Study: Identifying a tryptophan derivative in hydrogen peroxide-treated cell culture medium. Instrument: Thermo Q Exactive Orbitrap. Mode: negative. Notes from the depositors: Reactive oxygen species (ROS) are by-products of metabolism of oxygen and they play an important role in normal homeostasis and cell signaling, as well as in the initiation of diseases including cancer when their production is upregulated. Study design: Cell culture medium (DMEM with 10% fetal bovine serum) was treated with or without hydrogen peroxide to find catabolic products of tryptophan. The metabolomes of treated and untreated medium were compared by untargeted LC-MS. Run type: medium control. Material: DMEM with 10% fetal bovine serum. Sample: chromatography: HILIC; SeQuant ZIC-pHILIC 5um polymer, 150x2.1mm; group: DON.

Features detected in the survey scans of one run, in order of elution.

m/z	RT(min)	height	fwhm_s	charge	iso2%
109.023	2.19	2.2e4	32	-	-
215.105	2.22	5.9e4	62	-	-
239.068	2.22	2.8e4	46	-	-
245.079	2.22	2.3e4	23	-	-
258.921	2.24	4.4e4	118	-	-
132.031	2.27	3.6e4	47	-	-
94.963	2.27	3.1e4	52	-	-
298.914	2.29	4.1e4	116	-	-
145.059	2.29	3.5e4	136	-	-
250.037	2.29	3.5e4	132	-	-
92.032	2.31	7.4e4	145	-	-
233.154	2.31	2.7e4	22	-	-
214.109	2.33	7.3e4	64	-	-
241.121	2.33	4.3e4	68	-	-
134.972	2.33	3.6e4	137	-	-
276.932	2.33	2.8e4	10	-	-
184.967	2.33	2.7e4	10	-	-
182.093	2.33	2.5e4	37	-	-
236.094	2.35	2.8e4	27	-	-
224.069	2.35	2.5e4	22	-	-
132.032	2.35	2.3e4	16	-	-
90.970	2.38	1.9e5	14	-	-
192.088	2.40	6.8e4	127	-	-
150.078	2.40	2.7e4	31	-	-
148.070	2.42	5.5e4	142	-	-
123.038	2.42	4.4e4	114	-	-
111.038	2.42	4.3e4	139	-	-
147.075	2.42	3.5e4	56	-	-
83.038	2.42	3.5e4	16	-	-
109.060	2.42	3.4e4	16	-	-
112.059	2.42	3.2e4	134	-	-
222.063	2.42	2.8e4	48	-	-
94.996	2.42	2.8e4	17	-	-
247.095	2.42	2.5e4	57	-	-
170.996	2.44	3.2e4	143	-	-
788.548	2.48	2.0e5	16	1	-
819.521	2.48	9.5e4	12	1	-
773.537	2.48	6.1e4	12	1	-
747.521	2.48	4.4e4	18	-	-
865.506	2.48	4.2e4	12	-	-
